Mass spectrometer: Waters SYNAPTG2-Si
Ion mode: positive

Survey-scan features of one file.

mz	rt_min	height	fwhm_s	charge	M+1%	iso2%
211.029	1.19	5.4e3	6	-	-	-
288.049	1.19	5.3e3	5	-	-	-
154.003	1.19	5.3e3	5	-	-	-
312.047	1.19	5.1e3	5	2	45	-
98.975	1.19	5.0e3	12	-	-	-
286.131	1.19	5.0e3	4	-	-	-
504.100	1.19	4.9e3	6	2	65	-
335.649	1.19	4.9e3	5	-	-	-
186.020	1.19	4.8e3	4	-	-	-
160.004	1.19	4.8e3	4	-	-	-
585.139	1.19	4.7e3	6	1	50	-
415.072	1.19	4.6e3	4	2	45	-
295.079	1.19	4.5e3	5	-	-	-
333.050	1.19	4.5e3	6	-	-	-
289.045	1.19	4.4e3	5	-	-	-
212.035	1.19	4.1e3	9	-	-	-
175.118	1.19	3.8e3	6	-	-	-
182.999	1.19	3.7e3	5	-	-	-
305.638	1.19	3.5e3	6	-	-	-
395.174	1.19	3.2e3	4	-	-	-
413.063	1.19	2.9e3	6	-	-	-
503.096	1.19	2.9e3	5	2	78	-
119.007	1.19	2.8e3	5	-	-	-
248.453	1.19	2.6e3	5	-	-	-
120.996	1.19	2.2e3	6	-	-	-
303.073	1.19	2.2e3	4	-	-	-
161.993	1.19	1.9e3	4	-	-	-
495.105	1.19	1.8e3	6	-	-	-
153.016	1.19	1.8e3	4	-	-	-
411.073	1.19	1.8e3	8	-	-	-
410.069	1.19	1.7e3	11	-	-	-
471.082	1.19	1.7e3	13	-	-	-
423.066	1.19	1.7e3	14	-	-	-
181.018	1.19	1.6e3	9	-	-	-
219.019	1.19	1.4e3	31	-	-	-
144.528	1.21	1.1e4	4	-	-	-
195.071	1.21	9.9e3	4	-	-	-
113.008	1.21	9.6e3	5	-	-	-
201.555	1.21	9.5e3	5	-	-	-
221.033	1.21	9.1e3	6	-	-	-
171.150	1.21	9.0e3	7	-	-	-
318.168	1.21	8.6e3	7	-	-	-
264.077	1.21	8.5e3	5	-	-	-
155.019	1.21	8.1e3	9	-	-	-
283.642	1.21	8.0e3	5	-	-	-
457.109	1.21	7.8e3	5	-	-	-
419.082	1.21	7.6e3	6	1	23	-
281.057	1.21	7.5e3	7	-	-	-
313.052	1.21	7.4e3	5	-	-	-
163.051	1.21	7.2e3	4	-	-	-
200.546	1.21	6.9e3	6	-	-	-
307.075	1.21	6.8e3	5	2	40	-
223.067	1.21	6.7e3	6	-	-	-
174.040	1.21	6.7e3	4	2	26	-
202.561	1.21	5.8e3	4	-	-	-
274.084	1.21	5.6e3	7	-	-	-
217.039	1.21	5.3e3	4	-	-	-
204.547	1.21	5.1e3	5	-	-	-
435.059	1.21	5.0e3	5	-	-	-
301.062	1.21	4.9e3	10	2	35	-
263.067	1.21	4.7e3	11	-	-	-
464.093	1.21	4.4e3	5	-	-	-
255.072	1.21	4.4e3	5	-	-	-
185.521	1.21	4.3e3	4	-	-	-
182.032	1.21	4.1e3	6	-	-	-
268.049	1.21	3.9e3	6	-	-	-
291.584	1.21	3.8e3	5	-	-	-
449.118	1.21	3.7e3	6	-	-	-
267.039	1.21	3.6e3	7	-	-	-
403.113	1.21	3.6e3	9	-	-	-
148.048	1.21	3.4e3	4	-	-	-
277.076	1.21	3.3e3	6	-	-	-
171.041	1.21	3.1e3	5	-	-	-
167.017	1.21	3.0e3	9	-	-	-
587.146	1.21	2.9e3	8	-	-	-
308.078	1.21	2.6e3	4	-	-	-
158.015	1.21	2.2e3	6	-	-	-
153.036	1.21	2.2e3	5	-	-	-
237.010	1.21	2.2e3	11	-	-	-
162.042	1.21	2.1e3	7	-	-	-
401.099	1.21	2.0e3	8	-	-	-
511.087	1.21	1.9e3	7	-	-	-
110.975	1.21	1.8e3	8	-	-	-
101.008	1.21	1.8e3	11	-	-	-
170.032	1.21	1.7e3	6	-	-	-
324.131	1.21	1.5e3	13	-	-	-
447.104	1.23	6.2e3	10	1	38	-
281.069	1.23	5.2e3	11	-	-	-
437.068	1.23	4.8e3	8	-	-	-
302.068	1.23	4.2e3	6	-	-	-
214.557	1.23	3.9e3	5	-	-	-
94.064	1.24	1.1e4	5	-	-	-
471.839	1.24	9.9e3	4	3	74	-
546.183	1.24	6.3e3	5	2	46	-
515.648	1.24	4.9e3	5	-	-	-
547.185	1.24	4.2e3	4	-	-	-
457.662	1.24	3.9e3	4	2	52	-
545.176	1.24	3.9e3	6	2	46	-
423.144	1.24	3.3e3	6	-	-	-
554.173	1.24	2.4e3	4	-	-	-
